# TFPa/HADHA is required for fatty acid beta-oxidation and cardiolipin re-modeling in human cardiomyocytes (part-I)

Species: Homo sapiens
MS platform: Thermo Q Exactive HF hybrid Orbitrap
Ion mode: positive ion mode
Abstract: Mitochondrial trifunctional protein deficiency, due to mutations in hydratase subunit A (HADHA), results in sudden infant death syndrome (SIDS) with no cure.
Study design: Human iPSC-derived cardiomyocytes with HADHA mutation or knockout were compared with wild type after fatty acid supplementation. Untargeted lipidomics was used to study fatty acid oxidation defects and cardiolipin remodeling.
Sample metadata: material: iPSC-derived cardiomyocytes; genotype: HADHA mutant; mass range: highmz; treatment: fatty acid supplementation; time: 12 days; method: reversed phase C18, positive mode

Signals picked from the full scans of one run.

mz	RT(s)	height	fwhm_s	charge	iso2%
1607.0431	262	5.3e4	2	1	-
1347.3285	262	5.2e4	6	-	-
1676.0946	262	5.2e4	3	-	-
1294.2795	262	4.7e4	2	2	-
1642.0192	262	4.6e4	3	-	-
1540.3757	262	4.5e4	3	-	-
1292.2693	262	4.5e4	3	-	-
1446.0502	262	4.4e4	2	-	-
1542.0757	262	4.4e4	2	-	-
1610.1204	263	5.4e5	3	1	46
1747.0975	263	1.7e5	4	1	-
1602.0856	263	1.5e5	10	-	-
1648.0522	263	6.6e4	5	-	-
1435.5490	263	6.1e4	3	-	-
1515.0275	263	4.8e4	6	-	-
1750.0397	263	5.7e4	2	1	-
1736.0021	263	4.6e4	3	-	-
1265.7099	264	2.0e5	3	-	-
1769.0813	264	1.5e5	3	-	-
1307.6971	264	1.3e5	2	1	55
1718.0526	264	1.1e5	4	-	-
1790.0534	264	1.0e5	3	1	-
1250.9096	264	9.8e4	3	-	-
1231.2899	264	5.0e4	1	-	-
1654.0133	264	5.0e4	2	-	-
1713.9904	264	4.6e4	1	-	-
1739.0164	264	7.4e4	3	1	-
1979.2767	264	6.4e4	2	1	65
1659.5414	264	4.7e4	5	-	-
1700.0260	264	4.3e4	4	-	-
1673.0665	264	8.3e4	4	-	-
1667.0140	264	6.5e4	3	-	-
1813.0420	264	5.5e4	3	-	-
1750.0150	264	4.2e4	2	-	-
1364.0084	264	4.8e4	4	-	-
1676.5209	264	4.4e4	3	-	-
1726.0285	265	5.6e4	8	1	-
1688.9810	265	5.3e4	3	1	-
1676.0186	265	5.3e4	4	1	-
1254.8366	265	5.0e4	2	1	-
